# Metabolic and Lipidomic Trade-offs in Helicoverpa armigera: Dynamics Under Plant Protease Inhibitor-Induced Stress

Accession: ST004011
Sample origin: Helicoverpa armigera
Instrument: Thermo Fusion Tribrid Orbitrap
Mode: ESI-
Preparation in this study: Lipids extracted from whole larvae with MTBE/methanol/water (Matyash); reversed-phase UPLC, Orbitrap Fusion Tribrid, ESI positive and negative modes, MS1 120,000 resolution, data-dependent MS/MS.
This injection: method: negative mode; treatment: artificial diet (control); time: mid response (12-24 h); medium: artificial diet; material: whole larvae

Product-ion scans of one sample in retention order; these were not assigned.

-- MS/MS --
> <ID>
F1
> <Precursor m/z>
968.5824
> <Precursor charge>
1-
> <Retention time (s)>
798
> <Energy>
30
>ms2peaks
112.9856 | 999
122.1367 | 92
137.0244 | 83
139.1284 | 80
148.1967 | 78
373.0861 | 84
437.4340 | 83
462.9748 | 83
466.3866 | 85
854.6898 | 92

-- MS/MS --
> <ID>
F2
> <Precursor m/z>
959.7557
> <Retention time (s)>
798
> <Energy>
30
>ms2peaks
91.9108 | 331
102.9566 | 478
175.9140 | 365
281.2490 | 999
365.9767 | 406
406.7181 | 466
480.5202 | 405
652.8921 | 532

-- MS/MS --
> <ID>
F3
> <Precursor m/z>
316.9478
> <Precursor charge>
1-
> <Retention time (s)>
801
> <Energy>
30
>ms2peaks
112.9854 | 999

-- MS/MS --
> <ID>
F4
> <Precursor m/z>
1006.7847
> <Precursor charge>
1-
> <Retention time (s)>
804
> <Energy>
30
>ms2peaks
112.9853 | 131
208.2227 | 120
279.2333 | 999
281.2489 | 559
283.2644 | 230
550.9458 | 128
632.4014 | 128
808.2621 | 146
966.2969 | 153
1006.7811 | 195

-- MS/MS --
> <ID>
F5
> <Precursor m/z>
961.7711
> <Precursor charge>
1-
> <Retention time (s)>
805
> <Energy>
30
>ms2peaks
204.7642 | 741
259.1039 | 768
322.7277 | 759
619.4310 | 834
706.9556 | 873
709.6772 | 823
949.7010 | 999

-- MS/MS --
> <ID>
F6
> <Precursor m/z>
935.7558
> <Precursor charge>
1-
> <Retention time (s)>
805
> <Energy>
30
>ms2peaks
83.8676 | 815
124.9668 | 822
314.7494 | 999
331.8145 | 795
410.2363 | 905
450.2730 | 813
556.2399 | 882
677.0052 | 935
692.6393 | 863
878.7726 | 978

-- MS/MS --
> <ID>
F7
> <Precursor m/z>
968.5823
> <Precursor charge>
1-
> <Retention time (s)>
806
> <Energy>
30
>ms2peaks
112.9855 | 999
258.0739 | 199
314.7933 | 197
409.0641 | 202
435.9749 | 185
495.6006 | 173
574.2358 | 172
581.2030 | 169
628.3491 | 190
750.2440 | 201

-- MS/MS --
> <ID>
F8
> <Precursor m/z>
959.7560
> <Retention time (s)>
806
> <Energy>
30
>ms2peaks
75.9764 | 241
102.9566 | 280
148.8108 | 345
148.8166 | 280
148.8223 | 387
148.8278 | 487
148.8347 | 999
148.8408 | 445
148.8462 | 428
148.8520 | 249

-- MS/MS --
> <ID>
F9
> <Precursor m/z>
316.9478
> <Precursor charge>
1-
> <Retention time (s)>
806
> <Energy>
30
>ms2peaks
112.9854 | 999

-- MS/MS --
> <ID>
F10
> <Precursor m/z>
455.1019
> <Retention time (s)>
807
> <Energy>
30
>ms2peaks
112.9856 | 999
114.9895 | 144
286.8387 | 78
294.7547 | 67
341.1090 | 81

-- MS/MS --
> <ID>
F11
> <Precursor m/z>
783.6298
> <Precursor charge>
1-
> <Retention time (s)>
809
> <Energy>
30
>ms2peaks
118.9148 | 307
237.9109 | 283
279.2332 | 526
280.2364 | 494
301.1660 | 377
461.5499 | 308
630.4108 | 304
737.6890 | 999
756.9092 | 309
758.9858 | 304

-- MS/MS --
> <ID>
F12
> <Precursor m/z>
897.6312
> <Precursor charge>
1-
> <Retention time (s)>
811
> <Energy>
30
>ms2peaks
90.1096 | 201
112.9857 | 999
153.0508 | 229
231.0658 | 210
293.7185 | 244
373.9301 | 211
408.0069 | 288
604.2203 | 205
769.6235 | 297
816.1134 | 252
